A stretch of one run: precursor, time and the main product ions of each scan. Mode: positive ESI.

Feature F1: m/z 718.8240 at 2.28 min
++++, over 70%: [654.7948]
+++, 30 to 70%: [655.3002, 244.1190, 718.8192]
++, 10 to 30%: [655.7958, 300.1122, 511.2470, 656.2874, 86.0409, 414.1915, 115.0698, 681.3303, 143.0660, 716.3584]
+, up to 10%: [127.0696, 301.1390, 428.1744, 189.0729, 415.1346, 628.2617, 709.8202, 512.2560]

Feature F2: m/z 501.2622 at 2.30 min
++++, over 70%: [171.0618]
+++, 30 to 70%: [143.0660]
++, 10 to 30%: [284.1501, 373.2018, 256.1563, 86.0765, 84.0602, 86.0404, 143.1030, 187.0939, 129.0851, 127.0695, 112.0693, 84.0238, 203.1261, 101.0517, 175.1041]
+, up to 10%: [110.0530, 299.1249, 155.0667, 172.0659, 115.0711]

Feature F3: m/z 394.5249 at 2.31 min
++++, over 70%: [110.0529]
+++, 30 to 70%: [129.0844, 223.1426, 148.0446, 84.0242, 84.0604, 130.0331, 102.0365, 231.1310, 86.0775, 356.1832, 251.1396]
++, 10 to 30%: [309.1711, 230.1267, 308.1579, 376.1830, 361.1917, 178.1188, 120.0622, 379.2023, 240.1211, 143.1027]

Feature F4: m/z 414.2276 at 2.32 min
++++, over 70%: [244.1180]
+++, 30 to 70%: [147.0604]
++, 10 to 30%: [143.1019, 130.0330, 86.0765, 227.0915, 129.0860, 245.1219]
+, up to 10%: [84.0605, 110.0518, 84.0250, 86.0399, 155.0670, 228.0940, 226.1061, 136.0588, 115.0685, 127.0687, 148.0611, 120.0642]

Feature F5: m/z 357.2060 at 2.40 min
++++, over 70%: [129.0859, 226.1079]
+++, 30 to 70%: [86.0766, 84.0608, 84.0239, 148.0456, 187.0946]
++, 10 to 30%: [115.0676, 110.0528, 198.1123, 130.0346, 102.0369, 242.1398, 210.1460, 228.1608, 272.1259, 229.1416, 227.1076, 183.1363, 156.0617, 120.0627, 339.1946]

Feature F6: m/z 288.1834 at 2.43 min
++++, over 70%: [86.0768]
++, 10 to 30%: [129.0860, 118.0694, 143.1028, 175.0943]
+, up to 10%: [116.0540, 84.0612, 171.0991]

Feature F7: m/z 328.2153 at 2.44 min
++++, over 70%: [86.0766]
+++, 30 to 70%: [116.0530, 185.1516]
++, 10 to 30%: [120.0638, 84.0603]
+, up to 10%: [229.1438, 183.1346, 213.1472, 87.0809, 129.0862, 110.0518, 186.1533, 117.0571, 244.1539, 170.0458]

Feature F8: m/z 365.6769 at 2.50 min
++++, over 70%: [129.0858]
+++, 30 to 70%: [120.0629, 86.0767, 244.1550, 167.0673, 110.0536, 136.0611, 217.1211]
++, 10 to 30%: [207.1021, 84.0596, 155.0663, 169.1205, 173.1148, 185.1479, 130.0342, 84.0247, 226.1433, 101.0546, 147.0946, 243.1078, 116.0548, 315.1670]

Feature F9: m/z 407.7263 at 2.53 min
++++, over 70%: [323.1890, 244.1190]
+++, 30 to 70%: [291.1633, 147.0615, 263.1665, 216.1130, 230.1298, 311.1886, 339.1865, 293.1787, 227.0916, 321.1735, 183.1349]
++, 10 to 30%: [217.1086, 324.1918, 329.1985, 371.2134, 86.0764, 164.0914, 212.1157, 169.1184, 120.0644]

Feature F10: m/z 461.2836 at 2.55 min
++++, over 70%: [110.0533, 223.1438]
+++, 30 to 70%: [251.1396, 86.0768]
++, 10 to 30%: [178.1204, 129.0862, 120.0641, 224.1448, 138.0491]
+, up to 10%: [136.0607, 111.0555, 221.1168, 183.1357, 211.1314, 330.1848, 252.1429, 143.0999, 104.0342, 84.0609, 206.1176, 159.0769, 132.0856]

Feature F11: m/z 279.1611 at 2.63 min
++++, over 70%: [120.0633]
+++, 30 to 70%: [86.0769]
++, 10 to 30%: [136.0603]
+, up to 10%: [121.0673, 103.0356, 107.0308, 166.0737, 91.0349]

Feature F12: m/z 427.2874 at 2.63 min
++++, over 70%: [215.1272]
+++, 30 to 70%: [86.0765]
++, 10 to 30%: [185.1516, 229.1436]
+, up to 10%: [216.1287, 183.1361, 129.0849, 169.1190, 120.0636, 250.1105, 136.0583, 84.0242, 155.0714, 197.1162, 116.0528, 153.0517, 110.0547, 224.0796]

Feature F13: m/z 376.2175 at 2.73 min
++++, over 70%: [229.1436, 120.0636]
+++, 30 to 70%: [86.0767]
++, 10 to 30%: [183.1359, 217.1228]
+, up to 10%: [185.1512, 110.0534, 166.0719, 223.1441, 245.1180, 230.1431, 169.1203, 172.1018, 263.1295, 121.0633, 218.1252, 376.2139, 251.1389, 254.0951, 85.0206, 103.0360, 146.0107]

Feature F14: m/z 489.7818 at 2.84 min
++++, over 70%: [229.1439, 340.1560]
+++, 30 to 70%: [326.2010, 173.1143, 453.2415, 226.1098]
++, 10 to 30%: [86.0764, 425.2432, 230.1457, 201.1102, 341.1544, 312.1596, 243.0977, 327.2028]
+, up to 10%: [263.1283, 454.2408, 198.1084, 213.1184, 98.0440, 136.0600, 217.1233, 195.1000]

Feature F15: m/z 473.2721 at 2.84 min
++++, over 70%: [229.1442]
+++, 30 to 70%: [217.1223]
++, 10 to 30%: [230.1473, 120.0642]
+, up to 10%: [245.1211, 183.1342, 86.0774, 263.1330, 376.2185, 218.1221, 205.0891]

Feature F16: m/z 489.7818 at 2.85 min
++++, over 70%: [229.1437, 326.2006]
+++, 30 to 70%: [340.1552, 173.1146, 226.1077, 453.2464, 86.0766]
++, 10 to 30%: [230.1451, 341.1581, 327.2063, 425.2465, 201.1140]
+, up to 10%: [454.2398, 263.1300, 408.2206, 120.0638, 227.1109, 323.1225, 356.1905, 243.1209, 126.0390, 271.0966]

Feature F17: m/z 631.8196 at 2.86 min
++++, over 70%: [230.1024]
++, 10 to 30%: [261.1131, 365.2117, 233.1178, 213.0757, 337.2159, 231.1054]
+, up to 10%: [399.1995, 341.1449, 609.3387, 343.1561, 371.1528, 353.1447, 376.1790, 615.2821, 244.1201, 610.3420, 338.2173, 133.0430, 252.1255, 279.1267, 229.1437]

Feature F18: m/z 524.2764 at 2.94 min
++++, over 70%: [425.2060, 171.1358]
+++, 30 to 70%: [425.7068]
++, 10 to 30%: [376.6783, 199.1320, 377.1795, 508.2364, 426.2076, 245.1093]
+, up to 10%: [509.2396, 217.1234, 98.0415, 455.2627, 480.2490, 126.0379, 86.0765, 120.0640, 486.2740, 169.1202, 195.0993, 342.1725, 267.0856]

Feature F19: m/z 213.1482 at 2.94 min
++++, over 70%: [140.1268]
+++, 30 to 70%: [86.0769, 114.0738]
++, 10 to 30%: [168.1250, 84.0611, 185.1505, 84.9406, 141.1306, 213.1509]
+, up to 10%: [110.0804, 100.0568, 144.0004, 99.0477, 82.0447, 87.0798, 81.0504, 152.1165, 110.0482, 211.0946, 85.0190, 94.0308, 98.0411]

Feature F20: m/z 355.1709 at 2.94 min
++++, over 70%: [171.1360, 297.1339, 346.6668, 320.1384]
+++, 30 to 70%: [120.0670, 197.1194, 311.1276, 318.1101, 347.1597, 132.0870, 86.0759, 305.1484]
++, 10 to 30%: [265.0453, 195.1019, 347.6755, 129.0497, 263.1059, 276.1631, 346.1528]

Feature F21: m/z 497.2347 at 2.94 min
++++, over 70%: [116.0531]
+++, 30 to 70%: [136.0593]
++, 10 to 30%: [358.1295, 185.0429, 230.0659, 359.1194, 86.0774, 233.1198, 211.1336, 101.0521]
+, up to 10%: [120.0637, 231.1042, 279.1253, 261.1168, 488.1743, 471.1515, 244.0798, 460.1822, 477.2121, 183.1396, 115.0719, 245.0941]

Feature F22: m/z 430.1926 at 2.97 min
++++, over 70%: [380.6605]
+++, 30 to 70%: [430.1942, 310.1557, 381.1618]
++, 10 to 30%: [86.0760, 423.1878, 270.1235, 316.1338, 381.6608, 296.1517, 365.6699]
+, up to 10%: [330.1299, 407.1992, 382.6538, 407.6951, 287.1447, 318.1751, 199.1663, 225.0837, 213.1482, 188.0654, 221.1106]

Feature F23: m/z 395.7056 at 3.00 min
++++, over 70%: [136.0594, 245.1178, 120.0628]
+++, 30 to 70%: [217.1239, 155.0684, 229.1422, 233.1198, 261.1152]
++, 10 to 30%: [127.0711, 318.1370, 91.0341, 302.1407, 354.1746, 235.1154, 114.0365, 225.1527, 279.1233, 155.1017, 387.1939, 265.1027, 347.1688, 252.1226]

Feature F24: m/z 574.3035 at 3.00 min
++++, over 70%: [187.0968]
+++, 30 to 70%: [86.0769, 116.0541, 229.1457, 251.1412, 211.1340]
++, 10 to 30%: [110.0524, 454.2508, 136.0592, 219.1384, 430.6979, 171.0632, 120.0639, 183.1376, 169.1188, 572.2701, 246.1222, 355.2181, 326.2055, 215.1330, 215.0962, 244.1166]

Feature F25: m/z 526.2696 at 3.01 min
++++, over 70%: [229.1442]
++, 10 to 30%: [155.0659, 425.2058, 399.1989, 86.0760, 171.1354, 245.1165, 313.1480, 371.1533, 302.1448, 217.1204, 341.1407, 127.0702, 425.7072, 376.6833]
+, up to 10%: [343.1566, 183.1377, 216.1089, 136.0603, 353.1493, 230.1487, 407.1774]

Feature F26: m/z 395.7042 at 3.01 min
++++, over 70%: [120.0630, 229.1420, 217.1246]
+++, 30 to 70%: [245.1180, 136.0624, 155.0670, 233.1196, 261.1138, 127.0728, 290.1395, 246.1219, 86.0781, 234.1202]
++, 10 to 30%: [230.1442, 235.1248, 116.0533, 302.1471, 166.0544, 170.0038, 314.0655, 257.1133, 291.1494]

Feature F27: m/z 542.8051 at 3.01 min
++++, over 70%: [360.1838, 263.1299]
+++, 30 to 70%: [120.0648, 169.1185, 230.1024, 215.1289, 86.0760, 229.1420, 198.1219, 197.1171]
++, 10 to 30%: [183.1361, 298.1740, 264.1329, 296.1868, 244.1214, 263.0966, 518.7266, 426.2796, 245.1140, 461.6825, 292.1308, 84.0614]

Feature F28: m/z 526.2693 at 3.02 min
++++, over 70%: [229.1431]
+++, 30 to 70%: [245.1178, 399.1969]
++, 10 to 30%: [155.0667, 217.1232, 425.2056, 120.0638, 127.0688, 171.1358, 343.1594, 341.1448, 313.1455, 302.1432, 230.1489, 371.1566, 344.1610]
+, up to 10%: [183.1368, 383.2227, 377.1797, 353.1404, 361.1750, 180.0876]

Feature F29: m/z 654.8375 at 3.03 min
++++, over 70%: [86.0768, 244.1194]
+++, 30 to 70%: [475.2417, 215.1265, 474.7397, 249.1526, 279.1579, 297.1759, 307.1642, 612.8232]
++, 10 to 30%: [475.7465, 360.1886, 173.1169, 84.0235, 627.8195, 245.1161, 426.7229, 628.3131, 169.1223, 198.0975, 298.1723, 327.2058]

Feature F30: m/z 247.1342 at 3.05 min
++++, over 70%: [120.0630]
+++, 30 to 70%: [174.1130]
++, 10 to 30%: [113.0183, 156.0747]
+, up to 10%: [197.1156, 86.0784, 112.0101, 103.0353, 113.0957, 106.0512, 247.1310, 154.0576, 85.0201, 91.0337, 141.0919, 100.0564, 113.0432, 243.0283, 143.9923, 202.1188, 131.0245, 217.9366]

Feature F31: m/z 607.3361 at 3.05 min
++++, over 70%: [230.1022]
++, 10 to 30%: [337.2170, 365.2168, 594.3303, 86.0759, 183.1355, 136.0596, 231.1033, 229.1401, 366.2169, 129.0844, 213.0759, 217.1221, 213.1477]
+, up to 10%: [185.1490, 376.2167, 211.1357, 380.2132, 562.2656, 582.3461, 172.0970, 120.0628]

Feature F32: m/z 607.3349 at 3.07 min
++++, over 70%: [230.1032]
++, 10 to 30%: [337.2175, 365.2125, 185.1523, 136.0591, 231.1040]
+, up to 10%: [213.0741, 213.1470, 252.1284, 133.0439, 217.1219, 183.1356, 86.0761, 338.2206, 155.0685, 594.3200, 399.1983, 261.1154, 595.3229, 408.1895, 269.1556, 245.1196]

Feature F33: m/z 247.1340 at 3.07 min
++++, over 70%: [120.0644, 174.1161]
++, 10 to 30%: [113.0153, 157.0910, 197.1164, 98.0424, 156.0698, 114.0210, 121.0677]
+, up to 10%: [150.0563, 160.0648, 103.0365, 84.0274, 117.0493, 245.1291, 119.0522, 100.0565, 77.0190, 182.9830, 99.0440, 129.0541, 206.0210]

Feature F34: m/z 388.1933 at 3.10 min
++++, over 70%: [171.1374]
+++, 30 to 70%: [297.1325, 368.6653]
++, 10 to 30%: [177.0904, 320.1370, 369.1682, 384.6587, 318.0979, 362.1515, 120.0631, 342.1702, 298.1394, 314.1768, 369.6638, 311.1291, 385.1639]
+, up to 10%: [347.1746, 337.6583]

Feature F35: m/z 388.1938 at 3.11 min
++++, over 70%: [171.1358, 368.6635]
+++, 30 to 70%: [361.6559, 375.6513, 369.1642, 342.1761, 320.1312, 305.1519, 360.1552, 172.1388]
++, 10 to 30%: [384.6639, 359.6577, 297.1370, 166.0746, 126.0344, 298.1320, 360.6663, 199.1284, 217.1261, 369.6696, 303.1325, 362.1549]

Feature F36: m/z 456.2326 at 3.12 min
++++, over 70%: [136.0596]
+++, 30 to 70%: [235.1334]
++, 10 to 30%: [120.0633, 383.2261]
+, up to 10%: [405.2049, 236.1383, 229.1483, 292.1180, 325.1625, 86.0765, 326.1674, 407.6728, 169.0835, 215.1299, 318.1755, 141.0843, 219.1417, 137.0637, 324.2205, 263.1273, 340.1580, 238.1513]

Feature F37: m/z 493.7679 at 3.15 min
++++, over 70%: [116.0542]
+++, 30 to 70%: [235.1335, 136.0610, 217.1197, 86.0779, 399.1958, 252.1270, 365.2091]
++, 10 to 30%: [245.1195, 155.0653, 337.2156, 183.1362, 211.1293, 263.1311, 201.1091, 338.2123, 185.1501, 269.1525, 120.0617, 302.1447, 441.8069, 229.1446]

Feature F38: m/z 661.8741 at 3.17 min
++++, over 70%: [245.1017]
++, 10 to 30%: [86.0763, 496.3086, 455.2578, 136.0617, 120.0646, 246.1096, 355.1510, 297.1821, 583.3314, 397.2420]
+, up to 10%: [584.3241, 373.1629, 284.1485, 617.3235, 129.0870, 86.0401, 243.1231, 356.1440, 472.2852, 475.7838, 226.1104]

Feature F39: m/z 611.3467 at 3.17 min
++++, over 70%: [245.1028]
+++, 30 to 70%: [296.1888]
++, 10 to 30%: [455.2664, 86.0761, 583.3220, 197.1161, 395.2589, 342.1729, 120.0630, 584.3306, 246.1065, 456.2669]
+, up to 10%: [396.2669, 473.2841, 351.1908, 201.1099, 101.0541, 169.1177, 344.1725, 427.2613, 555.3412, 230.1049]

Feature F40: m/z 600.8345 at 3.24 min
++++, over 70%: [217.1219, 189.0736]
+++, 30 to 70%: [245.1185]
++, 10 to 30%: [129.0859, 459.1978, 341.1243, 187.0936, 340.1230, 157.1172, 190.0813, 86.0768, 156.0624, 492.4651, 245.0476, 578.8404, 459.2337, 288.1438, 598.3016, 142.1059, 296.1595, 520.7319, 175.0359]

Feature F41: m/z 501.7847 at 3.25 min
++++, over 70%: [229.1440]
+++, 30 to 70%: [230.1530, 185.1530, 245.1199, 136.0595, 383.2182, 155.0669, 217.1222, 86.0767]
++, 10 to 30%: [286.1668, 342.1841, 213.1465, 244.1198, 201.1078, 409.1955, 384.2308, 366.2151, 120.0599, 148.0606, 261.1245, 399.1959, 79.0345]

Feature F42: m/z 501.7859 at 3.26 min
++++, over 70%: [229.1432]
+++, 30 to 70%: [136.0588, 261.1179, 185.1516, 286.1674, 86.0762, 217.1243, 245.1173, 155.0673]
++, 10 to 30%: [383.2239, 213.1545, 408.1837, 84.0603, 230.1480, 218.1259, 233.1215, 399.1940, 120.0622, 127.0679, 359.1854, 463.9481, 267.1035]

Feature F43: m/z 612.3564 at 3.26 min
++++, over 70%: [344.1721, 199.1313, 245.1062]
+++, 30 to 70%: [583.3234, 227.0911, 584.3237, 86.0759, 229.1047]
++, 10 to 30%: [555.3339, 455.2693, 129.0850, 171.1348, 345.1774, 197.1156, 427.2648, 84.0228, 456.2727, 396.2636, 136.0595, 454.2210, 595.3055, 85.0118]

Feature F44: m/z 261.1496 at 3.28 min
++++, over 70%: [120.0641]
+++, 30 to 70%: [216.1275]
++, 10 to 30%: [261.1491, 188.1314, 105.0510, 86.0763, 91.0380, 114.0727]
+, up to 10%: [119.0565, 132.0630, 103.0361, 121.0670, 233.1494, 131.0766, 113.0213, 114.0236, 201.1543, 93.0501, 190.9214, 208.0052, 170.0943, 231.0718]

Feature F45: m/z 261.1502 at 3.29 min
++++, over 70%: [120.0634]
++, 10 to 30%: [188.1322, 105.0519, 114.0739, 113.0176, 103.0349, 86.0765, 114.0243]
+, up to 10%: [132.0625, 216.1274, 93.0489, 96.0634, 170.0939, 148.0656, 233.1528, 91.0345, 121.0644, 189.1323, 136.0581, 217.0711, 222.0301, 169.0694]

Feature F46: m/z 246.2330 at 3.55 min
++++, over 70%: [246.2330]
+++, 30 to 70%: [88.0559]
++, 10 to 30%: [106.0662, 228.2207]
+, up to 10%: [202.2041, 120.0636, 165.9257, 154.0601, 121.0654, 192.0236, 230.2343, 86.0727, 167.0995, 213.0918, 102.0714, 153.9039, 160.0565, 172.0996, 187.1386, 203.0899, 146.0794, 194.9068]

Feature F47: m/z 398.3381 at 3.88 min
++++, over 70%: [398.3384]
++, 10 to 30%: [217.9173, 318.1505, 332.1256, 141.0875, 263.1028, 130.0704, 242.9132, 344.8491, 116.9553, 296.9917, 306.9772]
+, up to 10%: [86.0786, 258.9213, 98.0745, 320.0346, 172.0630, 135.0669, 231.9411, 274.9287, 252.0725, 299.0445]

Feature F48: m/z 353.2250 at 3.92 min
++++, over 70%: [233.1819]
+++, 30 to 70%: [234.1864]
++, 10 to 30%: [189.0495, 130.9836, 232.9132, 136.9015]
+, up to 10%: [291.1108, 207.0980, 178.0612, 188.9509, 208.9871, 228.9174, 217.9569, 325.0743, 204.9207, 217.1454, 234.8781, 322.1085, 90.9545, 187.0794, 339.1134, 234.9317]

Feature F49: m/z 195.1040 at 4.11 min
++++, over 70%: [135.0276]
+++, 30 to 70%: [107.0318]
++, 10 to 30%: [98.0428, 118.9250, 84.9410]
+, up to 10%: [126.9605, 124.0979, 112.0905, 156.9557, 117.0196, 134.8994, 136.0314, 131.9297, 130.9790, 149.0909, 152.8759]

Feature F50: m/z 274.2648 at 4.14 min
++++, over 70%: [274.2653]
++, 10 to 30%: [256.2507, 88.0555, 106.0683]
+, up to 10%: [230.2390, 89.0599, 102.0737, 84.9417, 272.2523, 95.0308, 105.0529, 117.9811, 234.0534, 257.2517, 258.2560, 224.9374, 129.0857, 213.2290, 148.9971, 207.0991, 200.9520, 239.0098]

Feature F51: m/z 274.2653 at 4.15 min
++++, over 70%: [274.2650]
++, 10 to 30%: [256.2538, 88.0563]
+, up to 10%: [106.0684, 102.0741, 230.2367, 257.2536, 212.2232, 85.0809, 107.0720, 143.0756, 210.9280, 109.0856, 109.0590]

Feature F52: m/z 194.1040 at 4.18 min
++++, over 70%: [135.0271]
+++, 30 to 70%: [107.0312]
++, 10 to 30%: [136.0347, 143.9355, 108.0329]
+, up to 10%: [110.0512, 133.0446, 81.0485, 178.9031, 142.9799, 132.9158, 125.0523, 134.0801, 163.0796]

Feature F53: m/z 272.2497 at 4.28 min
++++, over 70%: [254.2379, 106.0691]
+++, 30 to 70%: [256.2507, 88.0552]
++, 10 to 30%: [255.2451, 84.9395, 171.0325, 224.9603, 100.0574, 86.0395, 251.9409, 160.9061, 132.9989, 214.9454, 250.8898, 173.9516, 97.9703, 118.0675, 235.1566, 237.0269, 102.0713, 180.0234]

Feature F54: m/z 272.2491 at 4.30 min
++++, over 70%: [254.2369]
++, 10 to 30%: [256.2606, 88.0564, 100.0587, 106.0677, 255.2413, 86.0414, 228.2193, 237.0947]
+, up to 10%: [243.0361, 159.1007, 212.2267, 188.8967, 208.9464, 84.0614, 241.2242, 242.9243, 102.0718, 270.3134, 206.9723, 186.0888, 224.0297]

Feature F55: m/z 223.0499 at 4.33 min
++++, over 70%: [209.0015, 207.0193]
++, 10 to 30%: [208.0229, 190.9898, 135.0300, 155.9589, 185.9769, 86.9950, 118.9790, 192.9688, 149.0301, 194.9438, 195.9836, 151.0074, 175.0989, 196.9671, 140.9467]
+, up to 10%: [132.9200, 161.0618, 200.9601, 184.9214, 116.9016]

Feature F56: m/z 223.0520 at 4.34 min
++++, over 70%: [207.0205, 190.9872]
+++, 30 to 70%: [208.9992]
++, 10 to 30%: [208.0267, 193.1031, 191.9903, 182.0739, 93.0217]
+, up to 10%: [105.0532, 156.9593, 214.9717, 166.9011, 108.0634, 152.8749, 136.9167, 210.9931, 84.9384, 209.9971, 149.0321, 152.0045, 151.0064, 201.0038]

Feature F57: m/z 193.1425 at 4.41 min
++++, over 70%: [135.0272]
++, 10 to 30%: [109.0585, 107.0287]
+, up to 10%: [149.0777, 149.1173, 105.0522, 147.0166, 151.9524, 147.0776, 160.9558, 98.9689]

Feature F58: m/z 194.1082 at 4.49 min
++++, over 70%: [135.0282]
+++, 30 to 70%: [107.0313]
++, 10 to 30%: [98.0435]
+, up to 10%: [136.0367, 126.0980, 142.9908, 177.1224, 145.0285, 105.0560, 144.0735, 79.0347, 133.0527, 116.9654, 162.0216, 109.9086]

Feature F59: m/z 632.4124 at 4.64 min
++++, over 70%: [355.2569]
++, 10 to 30%: [356.2598, 465.2481, 431.2728, 373.2663, 447.2393]
+, up to 10%: [483.2581, 466.2529, 374.2707, 337.2481, 357.2659, 432.2762, 419.2595, 428.2616]

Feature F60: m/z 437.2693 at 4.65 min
++++, over 70%: [355.2582]
+++, 30 to 70%: [409.1778]
++, 10 to 30%: [434.2819, 427.1855, 356.2573, 428.1921, 435.2839]
+, up to 10%: [410.1873, 425.1681, 411.1994, 393.1369, 408.1691, 153.0413, 353.1546, 199.1291, 416.1957, 383.2283, 357.2602, 227.1624, 262.1818, 425.2092, 186.1246]

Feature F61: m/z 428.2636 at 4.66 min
++++, over 70%: [355.2568]
+++, 30 to 70%: [356.2588]
+, up to 10%: [373.2675, 245.1440, 337.2433, 159.1036, 411.2130, 213.1542, 357.2646]

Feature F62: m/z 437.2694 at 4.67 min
++++, over 70%: [355.2561]
+++, 30 to 70%: [356.2612]
++, 10 to 30%: [409.1773, 427.1887, 410.1786, 319.2361, 407.1659, 135.0993]
+, up to 10%: [259.1687, 434.2732, 264.1661, 245.1443, 285.1757, 288.2027, 425.1761, 241.1818, 147.0963, 411.1743, 227.1707, 337.2448, 435.2879, 426.1704]

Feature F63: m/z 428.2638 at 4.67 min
++++, over 70%: [355.2566]
++, 10 to 30%: [356.2599]
+, up to 10%: [373.2654, 411.2122, 337.2444, 245.1446, 357.2599, 147.1032]

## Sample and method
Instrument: maXis
Study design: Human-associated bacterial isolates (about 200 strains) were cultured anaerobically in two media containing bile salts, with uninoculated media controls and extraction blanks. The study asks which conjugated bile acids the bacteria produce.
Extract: methanol
Run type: medium control
Strain: Propionibacterium acnes HL005PA3
Method: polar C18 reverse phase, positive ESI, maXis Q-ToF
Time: 72 h anaerobic incubation
Medium: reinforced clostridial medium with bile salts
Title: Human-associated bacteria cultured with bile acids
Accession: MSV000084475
